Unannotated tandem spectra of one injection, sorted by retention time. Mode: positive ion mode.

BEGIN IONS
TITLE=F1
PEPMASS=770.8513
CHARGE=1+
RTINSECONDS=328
90.977 43
158.964 58
226.952 100
294.941 4
362.927 15
430.913 6
END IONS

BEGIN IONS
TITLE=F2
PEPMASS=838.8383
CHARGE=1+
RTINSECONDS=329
90.977 43
158.964 60
226.952 100
362.928 21
430.915 16
END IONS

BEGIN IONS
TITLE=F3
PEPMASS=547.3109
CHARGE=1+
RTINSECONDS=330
124.937 14
129.988 7
242.785 3
311.135 6
403.262 3
420.233 3
479.324 100
480.328 13
END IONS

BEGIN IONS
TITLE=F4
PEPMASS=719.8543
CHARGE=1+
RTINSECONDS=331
59.050 22
62.059 5
90.977 55
102.929 6
107.967 24
111.904 6
128.872 5
158.964 55
226.952 100
236.811 6
243.942 39
361.305 7
404.663 6
END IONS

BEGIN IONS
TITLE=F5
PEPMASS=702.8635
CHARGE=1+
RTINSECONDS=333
90.977 46
158.964 54
226.952 100
294.939 5
362.926 15
430.916 3
END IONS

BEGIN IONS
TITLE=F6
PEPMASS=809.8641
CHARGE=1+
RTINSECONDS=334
79.109 5
90.977 49
129.988 54
158.964 61
197.975 21
223.118 5
226.951 79
265.962 100
304.750 6
362.928 7
401.939 8
595.042 6
700.577 6
END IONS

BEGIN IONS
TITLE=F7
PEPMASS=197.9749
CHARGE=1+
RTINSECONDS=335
62.982 100
90.977 9
129.988 98
END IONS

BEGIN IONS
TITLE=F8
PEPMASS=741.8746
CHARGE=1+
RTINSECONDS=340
62.982 8
90.977 58
103.011 4
129.988 92
158.964 68
197.975 18
212.888 4
226.952 80
265.962 100
401.936 7
END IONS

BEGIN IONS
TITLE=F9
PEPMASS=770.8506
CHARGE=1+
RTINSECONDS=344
90.977 44
158.964 59
226.952 100
362.925 20
END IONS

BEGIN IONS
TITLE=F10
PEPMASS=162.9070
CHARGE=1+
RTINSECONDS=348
122.071 100
END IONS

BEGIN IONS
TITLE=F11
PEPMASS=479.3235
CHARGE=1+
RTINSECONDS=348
80.948 6
90.977 15
98.984 4
107.967 9
124.938 25
158.964 5
175.955 1
193.819 1
216.923 4
226.952 3
243.943 2
258.986 1
311.135 12
343.129 1
371.162 4
437.368 1
479.324 100
END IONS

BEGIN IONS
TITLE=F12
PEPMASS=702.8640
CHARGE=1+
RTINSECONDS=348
90.977 52
158.964 60
226.952 100
294.938 5
362.927 16
END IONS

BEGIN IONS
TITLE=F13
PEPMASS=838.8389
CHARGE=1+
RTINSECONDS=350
90.977 39
158.964 50
226.952 100
294.938 4
362.927 19
430.914 12
END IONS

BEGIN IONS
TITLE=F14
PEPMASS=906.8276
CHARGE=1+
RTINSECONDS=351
90.977 41
158.964 53
226.952 100
294.937 3
362.927 16
430.914 13
END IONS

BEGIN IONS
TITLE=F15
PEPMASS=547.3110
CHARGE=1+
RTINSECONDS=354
124.938 13
311.135 4
343.132 4
479.324 100
480.326 12
END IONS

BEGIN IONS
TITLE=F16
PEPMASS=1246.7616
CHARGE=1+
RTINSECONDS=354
90.977 31
158.964 36
226.952 100
294.938 3
362.927 13
430.913 7
END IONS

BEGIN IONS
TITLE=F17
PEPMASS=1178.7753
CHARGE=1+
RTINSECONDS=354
90.977 31
158.964 43
226.952 100
362.927 14
430.914 9
END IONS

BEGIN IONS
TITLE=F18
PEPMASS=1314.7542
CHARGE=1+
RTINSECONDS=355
90.977 24
158.964 34
226.952 100
362.928 13
430.913 10
1210.229 3
END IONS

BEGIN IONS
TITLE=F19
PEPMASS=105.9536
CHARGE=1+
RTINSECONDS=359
64.016 64
64.928 100
84.010 5
88.051 7
END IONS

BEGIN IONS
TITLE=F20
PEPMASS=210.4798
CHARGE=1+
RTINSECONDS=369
84.960 100
86.956 13
86.964 9
87.956 4
102.970 18
120.981 6
125.986 6
143.997 13
145.992 7
146.030 4
161.958 10
166.950 17
170.963 7
175.956 84
176.938 5
176.955 5
184.961 55
185.959 3
204.933 5
END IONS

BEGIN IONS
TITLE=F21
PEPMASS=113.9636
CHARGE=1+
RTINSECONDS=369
62.024 4
71.029 100
72.937 15
80.035 17
90.948 4
100.024 4
END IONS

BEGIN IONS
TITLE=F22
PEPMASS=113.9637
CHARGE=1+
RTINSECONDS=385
62.024 4
71.029 100
72.937 13
80.035 18
90.948 6
100.024 5
END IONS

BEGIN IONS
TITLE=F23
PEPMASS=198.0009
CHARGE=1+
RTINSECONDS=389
84.960 8
97.008 8
106.992 29
125.003 70
156.975 7
158.003 41
174.985 100
175.956 9
176.013 25
179.990 4
184.961 5
198.001 42
END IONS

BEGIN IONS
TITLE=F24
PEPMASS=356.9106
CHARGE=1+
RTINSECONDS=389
84.960 3
90.977 100
220.935 68
250.939 3
288.922 26
310.908 5
318.882 6
319.880 4
320.860 5
328.889 14
332.882 4
333.882 4
338.870 3
342.881 3
END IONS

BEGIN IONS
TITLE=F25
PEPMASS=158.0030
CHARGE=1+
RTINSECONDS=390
78.997 7
97.008 35
106.992 42
125.003 100
END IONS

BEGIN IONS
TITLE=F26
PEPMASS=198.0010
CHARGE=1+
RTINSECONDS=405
84.960 5
106.992 5
125.003 11
156.975 7
158.003 7
174.985 100
175.956 5
176.013 4
179.990 4
184.961 3
198.001 44
END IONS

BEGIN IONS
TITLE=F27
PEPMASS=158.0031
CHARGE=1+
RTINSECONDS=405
78.997 6
97.008 36
106.992 40
125.003 100
END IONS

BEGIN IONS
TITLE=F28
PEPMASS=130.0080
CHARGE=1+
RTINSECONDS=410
60.958 4
77.999 5
78.997 11
84.960 5
87.004 68
88.953 68
96.009 8
97.008 100
106.963 19
113.964 22
120.024 26
124.974 8
END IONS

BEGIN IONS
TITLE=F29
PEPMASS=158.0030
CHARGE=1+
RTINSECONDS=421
78.997 6
97.008 36
106.992 41
125.003 100
END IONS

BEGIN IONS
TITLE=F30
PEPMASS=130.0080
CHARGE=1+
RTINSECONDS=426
60.958 4
78.997 12
84.960 7
87.004 29
88.953 57
96.009 4
97.008 100
106.963 14
113.964 10
120.024 26
124.974 7
END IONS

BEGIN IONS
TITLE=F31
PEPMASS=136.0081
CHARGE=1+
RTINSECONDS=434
56.965 7
84.960 100
88.953 4
91.055 5
97.008 7
100.024 3
102.970 25
120.981 11
124.974 4
128.019 14
133.979 26
END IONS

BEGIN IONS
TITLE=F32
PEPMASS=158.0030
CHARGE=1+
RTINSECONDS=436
78.997 7
97.008 36
106.992 41
125.003 100
END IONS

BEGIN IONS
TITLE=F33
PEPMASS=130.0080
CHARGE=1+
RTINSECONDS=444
60.958 4
78.997 12
84.960 6
87.004 29
88.953 60
96.009 4
97.008 100
102.022 3
106.963 15
113.964 9
120.024 26
124.974 8
130.008 3
END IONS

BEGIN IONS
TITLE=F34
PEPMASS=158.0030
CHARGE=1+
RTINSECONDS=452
78.997 6
97.008 35
106.992 39
125.003 100
END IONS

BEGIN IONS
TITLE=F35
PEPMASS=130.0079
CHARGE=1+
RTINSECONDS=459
60.958 4
78.997 11
84.960 6
87.004 26
88.953 60
96.009 3
97.008 100
106.963 15
113.964 8
120.024 26
124.974 8
130.008 4
END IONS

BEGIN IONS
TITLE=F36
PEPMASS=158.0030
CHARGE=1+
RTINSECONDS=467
78.997 6
97.008 36
106.992 41
125.003 100
END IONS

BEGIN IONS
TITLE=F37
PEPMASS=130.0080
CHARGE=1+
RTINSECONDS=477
60.958 5
78.997 12
84.960 7
87.004 21
88.953 61
97.008 100
102.022 3
106.963 15
113.964 7
120.024 27
124.974 8
END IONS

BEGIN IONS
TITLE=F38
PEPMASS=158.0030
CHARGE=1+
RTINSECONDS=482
78.997 6
97.008 35
106.992 40
125.003 100
END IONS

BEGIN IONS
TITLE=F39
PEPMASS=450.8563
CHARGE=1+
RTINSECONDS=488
58.904 5
81.983 7
354.872 12
372.879 11
375.861 7
404.853 11
414.865 100
415.866 10
432.871 11
END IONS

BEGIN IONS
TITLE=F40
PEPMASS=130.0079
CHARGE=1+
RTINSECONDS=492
60.958 5
78.997 11
84.960 7
87.004 22
88.953 66
97.008 100
102.022 3
106.963 15
113.964 7
120.024 26
124.974 8
130.008 4
END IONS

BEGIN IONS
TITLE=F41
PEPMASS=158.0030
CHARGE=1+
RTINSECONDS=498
78.997 6
97.008 35
106.992 41
125.003 100
END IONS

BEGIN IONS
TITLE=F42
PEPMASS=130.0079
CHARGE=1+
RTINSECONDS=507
60.958 4
78.997 11
84.960 7
87.004 21
88.953 62
97.008 100
106.963 15
113.964 6
120.024 26
124.974 7
130.008 3
END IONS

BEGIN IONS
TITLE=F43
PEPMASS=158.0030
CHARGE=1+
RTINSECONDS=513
78.997 6
97.008 36
106.992 40
125.003 100
END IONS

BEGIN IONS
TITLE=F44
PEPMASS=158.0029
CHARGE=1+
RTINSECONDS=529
78.997 6
97.008 35
106.992 40
125.003 100
END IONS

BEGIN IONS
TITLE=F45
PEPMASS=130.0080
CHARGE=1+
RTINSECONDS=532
60.958 4
78.997 11
84.960 7
87.004 17
88.953 61
97.008 100
106.963 16
113.964 6
120.024 26
124.974 7
130.008 3
END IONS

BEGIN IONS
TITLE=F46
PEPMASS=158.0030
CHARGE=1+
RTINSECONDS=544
78.997 6
97.008 35
106.992 41
125.003 100
END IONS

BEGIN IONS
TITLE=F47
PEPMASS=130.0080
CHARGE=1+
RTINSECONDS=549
60.958 4
78.997 11
84.960 7
87.004 17
88.953 63
97.008 100
102.022 3
106.963 16
113.964 6
120.024 26
124.974 8
130.008 3
END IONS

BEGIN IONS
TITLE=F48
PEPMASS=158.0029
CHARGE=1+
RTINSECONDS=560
78.997 6
97.008 36
106.992 40
125.003 100
END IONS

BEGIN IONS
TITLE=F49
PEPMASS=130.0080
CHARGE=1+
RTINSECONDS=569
60.958 4
78.997 10
84.960 6
87.004 16
88.953 62
97.008 100
106.963 15
113.964 5
120.024 27
124.974 7
130.008 4
END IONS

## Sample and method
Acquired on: Q Exactive
Study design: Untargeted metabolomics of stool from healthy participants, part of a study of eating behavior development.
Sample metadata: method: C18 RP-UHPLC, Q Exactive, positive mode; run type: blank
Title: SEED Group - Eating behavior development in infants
